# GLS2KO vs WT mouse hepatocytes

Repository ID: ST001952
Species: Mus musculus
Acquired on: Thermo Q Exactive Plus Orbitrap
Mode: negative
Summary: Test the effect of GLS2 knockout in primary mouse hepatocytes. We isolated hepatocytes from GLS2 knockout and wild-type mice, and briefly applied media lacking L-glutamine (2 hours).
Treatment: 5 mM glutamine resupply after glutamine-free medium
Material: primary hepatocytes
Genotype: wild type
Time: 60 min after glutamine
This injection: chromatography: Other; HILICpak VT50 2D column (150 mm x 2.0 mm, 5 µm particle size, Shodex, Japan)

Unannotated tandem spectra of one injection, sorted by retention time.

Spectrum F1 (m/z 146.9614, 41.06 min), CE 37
[74.686,1000]
[82.810,750]
[118.428,960]

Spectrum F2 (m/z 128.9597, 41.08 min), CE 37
[56.830,774]
[82.444,843]
[83.077,1000]
[100.210,852]
[105.897,899]
[106.999,882]
[115.718,875]

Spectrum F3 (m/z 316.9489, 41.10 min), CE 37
[112.986,783]
[126.905,1000]

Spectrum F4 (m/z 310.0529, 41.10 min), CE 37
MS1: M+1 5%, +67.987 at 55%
[96.036,768]
[102.056,1000]
[121.160,678]
[148.844,823]
[170.044,883]
[251.089,704]

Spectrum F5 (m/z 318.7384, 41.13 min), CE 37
[97.078,61]
[126.906,223]
[148.091,62]
[318.738,1000]

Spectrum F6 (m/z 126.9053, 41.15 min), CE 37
[126.905,1000]

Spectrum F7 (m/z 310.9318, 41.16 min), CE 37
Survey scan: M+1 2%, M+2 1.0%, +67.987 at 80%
[56.074,89]
[59.588,89]
[111.524,104]
[146.962,236]
[174.957,1000]
[281.576,94]

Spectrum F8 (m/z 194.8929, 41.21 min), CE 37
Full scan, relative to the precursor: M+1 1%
[126.905,1000]
[194.894,42]

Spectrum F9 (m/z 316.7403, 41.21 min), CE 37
[54.902,21]
[112.986,104]
[126.905,223]
[316.740,1000]

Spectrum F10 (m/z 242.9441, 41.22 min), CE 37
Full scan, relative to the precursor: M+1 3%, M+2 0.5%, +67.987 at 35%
[57.001,50]
[82.078,50]
[118.967,96]
[146.962,497]
[174.957,1000]
[237.811,47]

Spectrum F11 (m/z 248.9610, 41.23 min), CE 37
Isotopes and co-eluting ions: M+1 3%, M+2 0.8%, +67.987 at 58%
[54.358,95]
[58.351,89]
[64.217,103]
[72.647,86]
[74.017,116]
[112.985,1000]
[130.811,141]

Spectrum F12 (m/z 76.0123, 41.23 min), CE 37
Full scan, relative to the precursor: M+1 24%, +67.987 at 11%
[56.421,186]
[72.555,325]
[76.012,1000]

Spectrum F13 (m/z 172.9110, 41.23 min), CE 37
[50.000,29]
[51.900,23]
[54.975,24]
[61.900,26]
[75.009,1000]
[154.948,444]

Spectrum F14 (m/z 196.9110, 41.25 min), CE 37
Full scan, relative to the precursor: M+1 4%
[79.401,40]
[88.576,43]
[102.741,45]
[122.437,40]
[126.905,1000]
[133.250,46]
[134.775,37]
[183.959,46]
[196.911,213]

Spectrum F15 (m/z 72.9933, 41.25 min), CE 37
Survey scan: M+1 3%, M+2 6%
[54.747,1000]
[58.147,824]

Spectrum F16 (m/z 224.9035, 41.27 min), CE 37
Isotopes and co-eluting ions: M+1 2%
[126.905,1000]

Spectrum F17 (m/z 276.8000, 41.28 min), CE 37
[123.873,26]
[126.905,1000]
[218.764,24]
[276.800,961]

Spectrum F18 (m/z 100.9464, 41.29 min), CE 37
[50.291,93]
[54.454,93]
[57.409,102]
[68.581,95]
[68.822,86]
[71.011,208]
[71.015,476]
[79.151,98]
[100.946,1000]

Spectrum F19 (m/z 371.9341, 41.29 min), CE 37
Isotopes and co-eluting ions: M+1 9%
[55.681,142]
[75.705,123]
[126.906,1000]
[160.394,196]
[169.645,162]

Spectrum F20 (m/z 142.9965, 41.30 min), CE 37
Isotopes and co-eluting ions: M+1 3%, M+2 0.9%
[62.160,84]
[66.531,96]
[68.761,91]
[72.135,161]
[75.009,1000]
[98.166,94]
[121.286,104]
[141.441,104]

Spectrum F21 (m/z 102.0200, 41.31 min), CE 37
[50.856,881]
[51.541,1000]
[51.889,963]
[68.104,981]

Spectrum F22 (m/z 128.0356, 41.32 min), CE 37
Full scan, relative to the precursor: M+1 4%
[54.795,130]
[67.261,142]
[73.074,197]
[106.732,145]
[128.036,1000]

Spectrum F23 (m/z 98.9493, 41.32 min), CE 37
[56.594,24]
[62.357,23]
[74.712,28]
[75.691,27]
[78.544,27]
[78.555,23]
[78.628,21]
[82.693,24]
[89.046,23]
[91.578,22]
[98.949,1000]

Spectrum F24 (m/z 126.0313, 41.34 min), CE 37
[54.467,847]
[67.624,1000]

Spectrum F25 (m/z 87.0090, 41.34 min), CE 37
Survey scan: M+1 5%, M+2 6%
[77.805,905]
[83.773,1000]

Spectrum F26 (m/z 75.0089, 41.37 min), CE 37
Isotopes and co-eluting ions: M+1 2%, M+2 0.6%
[72.993,61]
[75.009,1000]

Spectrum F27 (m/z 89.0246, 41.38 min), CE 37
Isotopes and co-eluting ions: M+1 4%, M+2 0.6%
[61.511,175]
[89.025,1000]

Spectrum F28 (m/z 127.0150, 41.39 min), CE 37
[126.905,1000]

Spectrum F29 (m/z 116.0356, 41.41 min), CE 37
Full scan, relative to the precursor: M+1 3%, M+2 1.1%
[52.429,633]
[65.554,653]
[72.628,1000]
[75.162,665]

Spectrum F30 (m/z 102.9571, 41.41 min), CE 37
[61.469,836]
[65.222,1000]
[83.381,972]

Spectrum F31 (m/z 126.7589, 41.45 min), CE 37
[126.905,1000]

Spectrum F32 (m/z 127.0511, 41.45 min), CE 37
[126.905,1000]
[127.049,7]

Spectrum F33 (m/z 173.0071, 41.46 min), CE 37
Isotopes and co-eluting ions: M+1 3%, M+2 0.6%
[75.009,1000]
[89.003,20]
[154.948,432]
[173.008,29]

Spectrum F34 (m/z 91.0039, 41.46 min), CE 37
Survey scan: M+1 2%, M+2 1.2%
[61.598,963]
[62.149,1000]

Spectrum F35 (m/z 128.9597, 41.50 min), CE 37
[54.444,794]
[65.447,973]
[82.786,769]
[100.715,861]
[114.923,1000]

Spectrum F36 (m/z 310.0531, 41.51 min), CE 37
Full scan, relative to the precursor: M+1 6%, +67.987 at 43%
[62.961,227]
[170.044,1000]
[174.078,523]
[261.930,275]

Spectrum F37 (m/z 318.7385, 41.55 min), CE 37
[72.081,173]
[75.021,82]
[126.906,165]
[318.739,1000]

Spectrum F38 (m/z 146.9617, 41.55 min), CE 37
[52.987,873]
[111.080,940]
[111.146,1000]
[125.038,993]

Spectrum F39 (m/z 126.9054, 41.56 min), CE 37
[126.905,1000]

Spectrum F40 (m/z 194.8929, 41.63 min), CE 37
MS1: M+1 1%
[71.252,58]
[126.905,1000]
[194.893,56]

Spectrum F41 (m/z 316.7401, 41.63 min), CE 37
[54.431,25]
[61.755,24]
[65.768,27]
[66.847,25]
[68.496,34]
[71.729,27]
[71.732,109]
[88.438,29]
[94.593,25]
[97.772,23]
[112.986,236]
[117.672,24]
[126.905,229]
[256.687,25]
[316.741,1000]

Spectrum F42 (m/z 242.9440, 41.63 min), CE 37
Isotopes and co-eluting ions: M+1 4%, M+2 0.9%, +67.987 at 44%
[86.025,61]
[118.966,77]
[146.962,568]
[174.957,1000]

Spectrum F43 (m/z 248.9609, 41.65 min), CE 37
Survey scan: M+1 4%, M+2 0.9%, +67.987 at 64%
[63.077,107]
[64.237,87]
[67.128,95]
[70.987,723]
[71.617,94]
[90.487,95]
[112.986,1000]
[131.600,104]
[162.559,100]
[240.468,98]

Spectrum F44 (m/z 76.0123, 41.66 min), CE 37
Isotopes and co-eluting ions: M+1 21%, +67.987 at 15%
[76.012,1000]

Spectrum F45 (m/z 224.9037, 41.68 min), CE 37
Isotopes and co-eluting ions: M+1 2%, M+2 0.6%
[126.905,1000]
[224.904,58]

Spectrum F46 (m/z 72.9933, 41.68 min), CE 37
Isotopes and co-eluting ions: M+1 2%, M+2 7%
[62.992,1000]

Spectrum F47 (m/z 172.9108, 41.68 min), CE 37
[75.009,1000]
[76.066,26]
[154.948,591]

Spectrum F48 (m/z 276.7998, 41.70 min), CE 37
[79.022,23]
[126.905,1000]
[139.163,23]
[276.800,963]

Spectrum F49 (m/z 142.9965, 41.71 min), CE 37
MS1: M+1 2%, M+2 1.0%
[56.450,66]
[70.961,78]
[72.136,172]
[75.009,1000]
[96.612,79]
[100.058,72]

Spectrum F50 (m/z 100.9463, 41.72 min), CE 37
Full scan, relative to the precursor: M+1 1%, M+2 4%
[58.344,79]
[71.040,76]
[100.946,1000]

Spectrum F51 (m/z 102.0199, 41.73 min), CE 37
[58.527,847]
[73.753,1000]
[74.689,813]
[78.119,806]

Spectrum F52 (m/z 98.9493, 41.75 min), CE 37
[50.788,23]
[53.637,23]
[54.973,22]
[55.691,22]
[62.195,22]
[69.708,23]
[82.955,33]
[98.949,1000]

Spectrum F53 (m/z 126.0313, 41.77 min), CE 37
[62.667,529]
[72.422,1000]
[81.177,605]
[119.949,692]
[121.374,634]

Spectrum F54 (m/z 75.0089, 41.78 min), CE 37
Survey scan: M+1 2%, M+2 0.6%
[72.993,64]
[75.009,1000]

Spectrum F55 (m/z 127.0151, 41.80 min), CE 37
[126.905,1000]
[127.049,6]

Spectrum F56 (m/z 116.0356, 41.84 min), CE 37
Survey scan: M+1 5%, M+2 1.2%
[64.757,771]
[67.086,952]
[74.711,1000]

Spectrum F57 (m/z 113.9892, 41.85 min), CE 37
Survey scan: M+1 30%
[52.013,960]
[73.289,983]
[73.388,832]
[86.006,947]
[92.257,876]
[94.973,1000]

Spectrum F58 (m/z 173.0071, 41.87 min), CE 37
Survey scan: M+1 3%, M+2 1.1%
[74.710,24]
[75.009,1000]
[154.948,474]
[163.457,23]

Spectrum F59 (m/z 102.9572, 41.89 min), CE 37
[73.113,890]
[73.323,849]
[81.241,1000]
[94.887,912]

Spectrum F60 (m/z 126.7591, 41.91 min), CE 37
[126.905,1000]

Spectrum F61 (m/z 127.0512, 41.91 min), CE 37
[126.905,1000]

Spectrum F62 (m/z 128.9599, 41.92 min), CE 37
[65.386,864]
[77.988,927]
[83.259,959]
[83.843,893]
[93.365,936]
[94.652,1000]

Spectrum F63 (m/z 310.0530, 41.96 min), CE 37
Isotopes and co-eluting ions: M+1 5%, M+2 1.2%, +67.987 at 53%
[58.905,377]
[102.056,1000]
[156.048,525]
[170.045,641]
[174.078,601]

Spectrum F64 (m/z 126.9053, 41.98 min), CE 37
[126.905,1000]

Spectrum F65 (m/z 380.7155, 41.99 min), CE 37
[70.978,285]
[70.981,63]
[106.892,54]
[116.075,40]
[126.905,1000]
[293.191,56]
[380.717,55]

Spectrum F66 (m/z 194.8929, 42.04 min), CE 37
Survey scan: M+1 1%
[126.905,1000]
[194.893,23]

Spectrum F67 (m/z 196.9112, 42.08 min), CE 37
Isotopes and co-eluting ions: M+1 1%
[69.959,41]
[126.906,1000]
[183.176,34]
[196.911,154]

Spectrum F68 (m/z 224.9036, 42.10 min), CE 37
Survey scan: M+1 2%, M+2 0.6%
[126.905,1000]
[224.904,38]

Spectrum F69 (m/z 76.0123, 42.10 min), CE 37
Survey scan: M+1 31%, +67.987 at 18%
[50.563,468]
[51.250,504]
[54.811,462]
[55.262,454]
[55.713,449]
[56.117,455]
[56.968,475]
[56.987,473]
[58.423,454]
[58.574,445]
[59.813,454]
[61.386,462]
[61.863,577]
[66.947,541]
[69.521,454]
[70.261,453]
[72.062,458]
[76.012,1000]

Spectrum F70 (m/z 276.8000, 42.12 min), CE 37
[126.905,1000]
[153.937,24]
[175.041,22]
[276.800,717]

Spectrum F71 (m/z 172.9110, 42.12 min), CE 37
[51.920,23]
[75.009,1000]
[89.957,27]
[154.948,366]

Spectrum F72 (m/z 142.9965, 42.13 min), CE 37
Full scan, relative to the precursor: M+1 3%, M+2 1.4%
[50.986,80]
[52.011,70]
[72.079,107]
[75.009,1000]

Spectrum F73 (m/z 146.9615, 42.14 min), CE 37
[52.462,542]
[54.070,492]
[72.591,530]
[73.018,1000]
[80.231,517]
[92.947,546]
[95.423,504]
[127.731,532]

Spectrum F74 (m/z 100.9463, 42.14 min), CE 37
[73.906,71]
[75.819,59]
[78.869,60]
[86.397,72]
[100.946,1000]
